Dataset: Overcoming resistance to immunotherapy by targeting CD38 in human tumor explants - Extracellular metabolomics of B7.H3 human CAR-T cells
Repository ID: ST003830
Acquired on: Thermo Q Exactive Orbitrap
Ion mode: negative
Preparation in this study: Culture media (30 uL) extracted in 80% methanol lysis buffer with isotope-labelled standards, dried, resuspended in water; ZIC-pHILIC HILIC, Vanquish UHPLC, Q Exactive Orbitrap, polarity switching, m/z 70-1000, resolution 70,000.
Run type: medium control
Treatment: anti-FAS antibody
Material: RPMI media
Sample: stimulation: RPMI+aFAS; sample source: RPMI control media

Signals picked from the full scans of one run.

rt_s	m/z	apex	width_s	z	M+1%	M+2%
640	245.006	5.9e5	10	-	-	-
640	304.991	3.7e5	9	-	-	-
640	124.007	2.6e5	8	-	-	-
641	371.025	4.6e5	30	-	-	-
641	410.919	4.0e5	8	-	-	-
641	93.034	2.5e5	127	-	-	-
642	96.944	6.6e5	13	-	-	-
642	554.778	4.4e5	10	-	-	-
642	432.856	4.4e5	14	-	-	-
642	426.818	4.3e5	8	-	-	-
642	295.985	3.6e5	8	-	-	-
642	245.971	2.9e5	17	-	-	-
642	256.917	2.7e5	10	-	-	-
642	176.872	2.6e5	10	-	-	-
643	397.889	8.6e5	15	-	-	-
643	608.835	7.1e5	12	-	-	-
643	202.932	5.5e5	14	-	-	-
643	526.831	4.0e5	13	-	-	-
643	139.980	3.8e5	12	-	-	-
643	276.885	3.5e5	5	-	-	-
643	280.909	3.2e5	22	-	-	-
643	386.973	3.1e5	10	-	-	-
644	140.976	1.4e6	10	-	-	-
644	496.862	1.3e6	15	-	-	-
644	394.846	1.2e6	12	-	-	-
644	684.833	9.9e5	8	-	-	-
644	652.757	8.4e5	10	-	-	-
644	782.810	8.1e5	7	-	-	-
644	412.869	7.7e5	12	-	-	-
644	458.852	4.8e5	21	-	-	-
644	538.818	4.8e5	15	-	-	-
644	296.869	3.9e5	12	-	-	-
644	136.949	3.3e5	25	-	-	-
644	495.866	3.2e5	14	-	-	-
644	298.858	3.1e5	13	-	-	-
644	220.942	2.5e5	12	-	-	-
645	610.801	2.6e6	15	-	-	-
645	586.854	1.7e6	9	-	-	-
645	316.868	1.6e6	10	-	-	-
645	510.859	1.5e6	14	-	-	-
645	110.024	7.8e5	79	-	-	-
645	428.856	7.4e5	16	-	-	-
645	175.946	7.2e5	13	-	-	-
645	134.943	7.2e5	10	-	-	-
645	360.875	6.2e5	12	-	-	-
645	300.909	6.2e5	12	-	-	-
645	634.746	5.8e5	9	-	-	-
645	618.786	4.6e5	12	-	-	-
645	436.827	4.5e5	19	-	-	-
645	237.902	3.9e5	9	-	-	-
645	880.789	3.7e5	5	-	-	-
645	122.966	3.6e5	12	-	-	-
645	572.790	3.4e5	14	-	-	-
645	308.057	3.4e5	13	-	-	-
645	706.815	2.8e5	14	-	-	-
645	80.965	2.7e5	46	-	-	-
645	312.093	2.7e5	12	-	-	-
645	401.069	2.5e5	14	-	-	-
645	205.035	2.3e5	23	-	-	-
645	167.046	2.3e5	15	-	-	-
647	133.014	2.6e6	3	-	-	-
647	132.946	2.1e6	10	-	-	-
647	172.025	1.9e6	12	-	-	-
647	198.917	1.6e6	17	-	-	-
647	314.880	1.6e6	12	1	14	12
647	255.912	8.6e5	10	-	-	-
647	194.958	8.2e5	12	-	-	-
647	474.812	7.4e5	10	-	-	-
647	96.964	6.4e5	12	-	-	-
647	113.035	6.4e5	32	-	-	-
647	330.879	6.3e5	16	-	-	-
647	732.723	6.1e5	12	-	-	-
647	232.902	5.6e5	16	-	-	-
647	296.894	2.6e5	12	-	-	-
647	708.779	2.4e5	12	-	-	-
648	256.910	4.6e5	12	-	-	-
648	96.979	4.6e5	10	-	-	-
648	136.962	4.5e5	23	-	-	-
648	114.019	4.5e5	13	-	-	-
648	96.958	4.3e5	13	-	-	-
648	96.961	3.4e5	13	-	-	-
648	156.936	3.3e5	10	-	-	-
648	181.071	2.9e5	25	-	-	-
648	126.019	2.8e5	25	-	-	-
648	438.853	2.7e5	10	-	-	-
648	194.915	2.5e5	9	-	-	-
648	518.844	2.3e5	14	-	-	-
648	716.765	2.3e5	7	-	-	-
649	86.025	1.1e6	13	-	-	-
649	175.025	1.0e6	16	-	-	-
649	103.003	1.0e6	12	-	-	-
649	146.046	9.0e5	20	-	-	-
649	534.803	7.4e5	15	-	-	-
649	118.951	7.3e5	28	-	-	-
649	234.913	6.8e5	27	-	-	-
649	333.059	4.3e5	12	-	-	-
649	160.025	3.9e5	13	-	-	-
649	200.943	3.0e5	31	-	-	-
650	142.014	5.1e5	12	-	-	-
650	137.940	4.4e5	20	-	-	-
